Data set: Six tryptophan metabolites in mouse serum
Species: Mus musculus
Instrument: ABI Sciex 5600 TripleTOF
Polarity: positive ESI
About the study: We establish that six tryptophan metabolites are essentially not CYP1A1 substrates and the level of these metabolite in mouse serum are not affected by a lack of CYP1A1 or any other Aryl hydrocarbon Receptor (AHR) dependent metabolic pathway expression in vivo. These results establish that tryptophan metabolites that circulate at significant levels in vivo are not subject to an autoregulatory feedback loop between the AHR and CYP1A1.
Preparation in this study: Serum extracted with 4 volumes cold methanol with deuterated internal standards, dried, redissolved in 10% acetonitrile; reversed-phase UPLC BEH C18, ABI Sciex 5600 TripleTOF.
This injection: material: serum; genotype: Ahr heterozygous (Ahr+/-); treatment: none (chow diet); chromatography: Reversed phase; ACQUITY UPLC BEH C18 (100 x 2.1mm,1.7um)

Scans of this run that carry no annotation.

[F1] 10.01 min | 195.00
BEGIN PEAKS
67.0532 = 10%
77.0409 = 44%
93.0683 = 91%
95.0485 = 37%
121.0661 = 83%
135.1214 = 80%
149.1283 = 46%
163.0745 = 96%
177.1280 = 100%
END PEAKS

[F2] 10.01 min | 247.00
BEGIN PEAKS
55.0513 = 2%
83.0871 = 3%
97.0996 = 6%
107.0868 = 3%
124.0866 = 7%
125.0939 = 7%
125.0987 = 16%
171.1008 = 4%
172.0447 = 8%
187.0749 = 9%
201.0787 = 14%
229.0831 = 5%
229.1421 = 100%
END PEAKS

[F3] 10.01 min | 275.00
BEGIN PEAKS
72.9377 = 17%
144.0409 = 100%
146.0485 = 39%
157.0436 = 16%
157.0586 = 25%
157.0661 = 8%
200.8616 = 37%
201.0827 = 9%
247.0784 = 51%
END PEAKS

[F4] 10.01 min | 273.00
BEGIN PEAKS
95.0864 = 3%
111.9849 = 11%
115.0041 = 3%
116.0478 = 16%
144.0436 = 100%
159.0670 = 6%
255.0195 = 13%
255.1537 = 3%
END PEAKS

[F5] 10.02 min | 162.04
BEGIN PEAKS
56.9641 = 8%
70.0642 = 11%
73.0279 = 100%
116.0712 = 32%
END PEAKS

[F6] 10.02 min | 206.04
BEGIN PEAKS
73.0320 = 25%
129.9706 = 100%
146.8936 = 71%
159.9789 = 37%
END PEAKS

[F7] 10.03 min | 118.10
BEGIN PEAKS
55.9341 = 22%
58.0651 = 100%
59.0722 = 18%
71.9300 = 51%
72.9365 = 94%
76.9296 = 5%
76.9392 = 4%
89.9390 = 13%
END PEAKS

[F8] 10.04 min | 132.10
BEGIN PEAKS
55.9336 = 26%
56.9359 = 6%
62.9292 = 44%
71.9305 = 66%
72.9300 = 24%
72.9377 = 52%
73.9376 = 57%
89.9429 = 41%
90.9046 = 100%
90.9345 = 10%
90.9445 = 29%
103.9564 = 23%
113.9562 = 27%
END PEAKS

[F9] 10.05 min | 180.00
BEGIN PEAKS
120.9481 = 100%
134.0996 = 79%
END PEAKS

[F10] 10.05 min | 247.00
BEGIN PEAKS
97.1008 = 19%
125.0956 = 27%
171.1021 = 9%
185.0968 = 5%
229.1382 = 100%
END PEAKS

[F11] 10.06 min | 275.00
BEGIN PEAKS
84.9576 = 20%
91.0543 = 30%
125.0929 = 12%
157.0546 = 53%
201.0802 = 75%
215.8206 = 62%
247.0815 = 100%
END PEAKS

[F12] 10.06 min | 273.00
BEGIN PEAKS
95.0845 = 20%
111.9839 = 16%
116.0482 = 18%
130.9233 = 11%
144.0414 = 100%
227.0925 = 5%
255.0303 = 5%
END PEAKS

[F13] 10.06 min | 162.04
BEGIN PEAKS
57.9343 = 3%
70.0668 = 7%
73.0292 = 100%
116.0705 = 38%
134.0705 = 7%
144.0869 = 2%
END PEAKS

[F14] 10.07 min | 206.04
BEGIN PEAKS
188.0777 = 100%
END PEAKS

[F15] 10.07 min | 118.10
BEGIN PEAKS
55.9335 = 22%
58.0652 = 84%
59.0727 = 27%
59.9291 = 4%
71.9289 = 26%
72.9363 = 100%
76.9336 = 8%
89.9385 = 22%
END PEAKS

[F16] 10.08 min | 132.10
BEGIN PEAKS
51.0265 = 14%
56.9362 = 10%
62.9281 = 71%
71.9300 = 34%
72.9340 = 92%
73.9386 = 87%
89.9338 = 13%
89.9399 = 28%
90.9011 = 100%
90.9132 = 13%
90.9438 = 16%
113.9653 = 28%
END PEAKS

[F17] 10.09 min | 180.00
BEGIN PEAKS
55.9352 = 45%
120.9534 = 100%
END PEAKS

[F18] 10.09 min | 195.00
BEGIN PEAKS
83.0474 = 7%
93.0665 = 8%
95.0485 = 12%
107.0837 = 25%
119.0885 = 9%
121.0265 = 9%
121.0389 = 27%
121.0664 = 27%
121.1119 = 27%
123.0810 = 100%
129.0757 = 9%
135.1128 = 47%
136.0472 = 66%
163.0740 = 31%
167.0714 = 52%
177.0963 = 11%
END PEAKS

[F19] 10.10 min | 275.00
BEGIN PEAKS
113.9434 = 72%
122.0309 = 99%
125.0258 = 100%
144.0462 = 81%
175.1472 = 59%
215.1181 = 66%
END PEAKS

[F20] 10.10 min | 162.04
BEGIN PEAKS
57.9347 = 8%
70.0632 = 18%
73.0274 = 100%
116.0710 = 43%
146.0936 = 10%
END PEAKS

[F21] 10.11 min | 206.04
BEGIN PEAKS
73.0293 = 100%
END PEAKS

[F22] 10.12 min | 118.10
BEGIN PEAKS
55.9340 = 32%
56.9412 = 10%
58.0651 = 100%
59.0730 = 30%
59.9289 = 7%
71.9306 = 37%
72.9364 = 90%
76.9256 = 3%
76.9333 = 5%
89.9381 = 29%
END PEAKS

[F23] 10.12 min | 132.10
BEGIN PEAKS
55.9342 = 28%
56.9339 = 12%
56.9424 = 6%
62.9304 = 53%
71.9283 = 15%
72.9357 = 100%
73.9362 = 38%
89.9410 = 35%
90.9038 = 83%
90.9431 = 32%
90.9756 = 11%
103.9559 = 30%
113.9513 = 17%
113.9604 = 4%
END PEAKS

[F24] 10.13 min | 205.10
BEGIN PEAKS
55.9345 = 14%
81.0716 = 16%
130.9181 = 21%
163.9104 = 23%
188.0736 = 100%
END PEAKS

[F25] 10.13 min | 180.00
BEGIN PEAKS
53.9482 = 16%
108.0794 = 33%
120.9542 = 100%
END PEAKS

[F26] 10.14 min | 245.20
BEGIN PEAKS
55.9303 = 100%
END PEAKS

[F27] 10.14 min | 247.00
BEGIN PEAKS
117.0666 = 13%
119.0823 = 17%
124.0904 = 13%
171.1006 = 5%
229.1350 = 67%
229.1479 = 100%
229.1819 = 33%
END PEAKS

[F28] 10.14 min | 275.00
BEGIN PEAKS
171.1006 = 100%
END PEAKS

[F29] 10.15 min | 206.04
BEGIN PEAKS
160.0929 = 100%
END PEAKS

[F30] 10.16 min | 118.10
BEGIN PEAKS
55.9340 = 24%
57.8883 = 2%
58.0652 = 100%
59.0714 = 23%
59.9288 = 5%
71.9279 = 39%
72.9362 = 82%
76.9299 = 7%
76.9368 = 3%
89.9398 = 13%
END PEAKS
